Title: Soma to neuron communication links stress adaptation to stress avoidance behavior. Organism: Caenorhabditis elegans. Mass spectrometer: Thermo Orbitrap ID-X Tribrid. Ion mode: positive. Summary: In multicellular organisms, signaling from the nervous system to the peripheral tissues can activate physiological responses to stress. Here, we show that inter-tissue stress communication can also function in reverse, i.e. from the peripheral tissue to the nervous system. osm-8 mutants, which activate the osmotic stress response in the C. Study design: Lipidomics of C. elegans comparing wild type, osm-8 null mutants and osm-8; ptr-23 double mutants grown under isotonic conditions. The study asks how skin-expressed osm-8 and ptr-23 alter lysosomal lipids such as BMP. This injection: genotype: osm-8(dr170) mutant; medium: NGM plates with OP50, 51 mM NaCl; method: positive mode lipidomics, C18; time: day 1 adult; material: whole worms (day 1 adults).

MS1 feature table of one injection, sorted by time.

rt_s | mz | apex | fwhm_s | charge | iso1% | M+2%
373 | 436.2541 | 3.7e5 | 461 | - | - | -
373 | 861.2175 | 2.7e5 | 8 | - | - | -
373 | 1291.3235 | 1.9e5 | 9 | 2 | 130 | -
373 | 819.5943 | 1.8e5 | 17 | - | - | -
373 | 410.2385 | 1.4e5 | 70 | - | - | -
373 | 436.2905 | 1.3e5 | 145 | - | - | -
373 | 513.2671 | 1.1e5 | 20 | - | - | -
373 | 501.2672 | 1.1e5 | 29 | - | - | -
373 | 265.1046 | 9.8e4 | 23 | - | - | -
373 | 439.1939 | 9.8e4 | 8 | - | - | -
375 | 1206.7496 | 4.3e5 | 8 | 2 | 145 | -
375 | 822.5643 | 4.1e5 | 12 | 1 | 58 | -
375 | 786.5647 | 3.9e5 | 21 | 1 | 48 | -
375 | 332.2068 | 3.7e5 | 505 | - | - | -
375 | 804.8354 | 3.2e5 | 11 | 3 | 151 | -
375 | 774.5281 | 2.5e5 | 26 | - | - | -
375 | 419.1888 | 2.1e5 | 9 | - | - | -
375 | 357.1520 | 2.1e5 | 12 | - | - | -
375 | 494.2960 | 2.0e5 | 345 | - | - | -
375 | 480.2804 | 2.0e5 | 122 | - | - | -
375 | 490.3011 | 1.9e5 | 230 | - | - | -
375 | 403.1938 | 1.6e5 | 11 | - | - | -
375 | 421.2547 | 1.6e5 | 12 | - | - | -
375 | 377.2286 | 1.5e5 | 12 | - | - | -
375 | 319.1946 | 1.5e5 | 323 | - | - | -
375 | 491.2956 | 1.4e5 | 30 | - | - | -
375 | 271.1150 | 1.4e5 | 70 | - | - | -
375 | 382.2436 | 1.2e5 | 327 | - | - | -
375 | 416.2280 | 1.2e5 | 310 | - | - | -
375 | 844.5468 | 1.2e5 | 12 | - | - | -
375 | 477.2804 | 1.2e5 | 26 | - | - | -
375 | 457.2044 | 1.2e5 | 20 | - | - | -
375 | 427.1938 | 1.2e5 | 9 | - | - | -
375 | 578.3534 | 1.2e5 | 257 | - | - | -
375 | 467.2600 | 1.2e5 | 14 | - | - | -
375 | 473.2359 | 1.2e5 | 15 | - | - | -
375 | 292.1755 | 1.2e5 | 207 | - | - | -
375 | 451.2648 | 1.2e5 | 18 | - | - | -
375 | 420.2229 | 1.2e5 | 205 | - | - | -
375 | 369.1520 | 1.1e5 | 11 | - | - | -
375 | 442.2647 | 1.1e5 | 64 | - | - | -
375 | 281.0995 | 1.1e5 | 46 | - | - | -
375 | 529.2622 | 1.1e5 | 8 | - | - | -
375 | 469.2407 | 1.1e5 | 18 | - | - | -
375 | 375.2128 | 1.1e5 | 30 | - | - | -
375 | 324.2017 | 1.1e5 | 205 | - | - | -
375 | 339.1790 | 1.0e5 | 50 | - | - | -
375 | 417.2595 | 1.0e5 | 50 | - | - | -
375 | 541.2980 | 1.0e5 | 24 | - | - | -
375 | 489.2309 | 1.0e5 | 20 | - | - | -
375 | 444.3318 | 1.0e5 | 380 | - | - | -
375 | 435.2701 | 1.0e5 | 6 | - | - | -
375 | 355.1730 | 1.0e5 | 46 | - | - | -
375 | 371.1679 | 9.9e4 | 11 | - | - | -
375 | 366.2123 | 9.7e4 | 257 | - | - | -
375 | 515.2465 | 9.7e4 | 79 | - | - | -
375 | 379.1727 | 9.6e4 | 23 | - | - | -
375 | 419.2388 | 9.4e4 | 72 | - | - | -
375 | 528.3016 | 9.3e4 | 29 | - | - | -
375 | 447.2698 | 9.3e4 | 8 | - | - | -
375 | 389.2283 | 9.3e4 | 14 | - | - | -
376 | 420.2593 | 5.5e5 | 435 | - | - | -
376 | 419.3496 | 5.1e5 | 9 | 1 | 28 | -
376 | 442.4254 | 4.6e5 | 9 | 1 | 32 | -
376 | 960.1122 | 2.7e5 | 9 | 2 | 80 | -
376 | 438.2698 | 2.5e5 | 300 | - | - | -
376 | 319.3359 | 2.4e5 | 9 | - | - | -
376 | 394.2435 | 2.2e5 | 184 | - | - | -
376 | 415.1939 | 2.1e5 | 9 | - | - | -
376 | 604.1294 | 2.0e5 | 9 | - | - | -
376 | 431.1888 | 1.8e5 | 11 | - | - | -
376 | 413.1782 | 1.7e5 | 17 | - | - | -
376 | 806.5322 | 1.7e5 | 9 | - | - | -
376 | 482.2960 | 1.7e5 | 119 | - | - | -
376 | 309.1308 | 1.6e5 | 21 | - | - | -
376 | 426.2698 | 1.6e5 | 126 | - | - | -
376 | 446.2383 | 1.4e5 | 52 | - | - | -
376 | 495.2906 | 1.3e5 | 9 | - | - | -
376 | 512.3067 | 1.2e5 | 85 | - | - | -
376 | 508.3117 | 1.2e5 | 151 | - | - | -
376 | 325.1258 | 1.2e5 | 14 | - | - | -
376 | 310.2353 | 1.1e5 | 14 | - | - | -
376 | 453.2096 | 1.1e5 | 33 | - | - | -
376 | 440.4097 | 1.1e5 | 6 | - | - | -
376 | 426.2334 | 1.1e5 | 55 | - | - | -
376 | 460.2540 | 1.1e5 | 333 | - | - | -
376 | 505.2257 | 1.1e5 | 12 | - | - | -
376 | 295.1516 | 1.0e5 | 103 | - | - | -
376 | 395.1676 | 1.0e5 | 14 | - | - | -
376 | 399.2373 | 9.9e4 | 43 | - | - | -
376 | 790.5593 | 9.8e4 | 6 | - | - | -
376 | 477.2307 | 9.8e4 | 18 | - | - | -
376 | 393.2680 | 9.6e4 | 97 | - | - | -
376 | 393.2239 | 9.3e4 | 6 | - | - | -
378 | 852.5747 | 4.2e5 | 9 | 1 | 62 | -
378 | 378.2486 | 2.4e5 | 336 | - | - | -
378 | 368.2280 | 2.1e5 | 65 | - | - | -
378 | 366.2486 | 1.5e5 | 173 | - | - | -
378 | 782.5325 | 1.1e5 | 11 | - | - | -
378 | 548.3066 | 1.0e5 | 184 | - | - | -
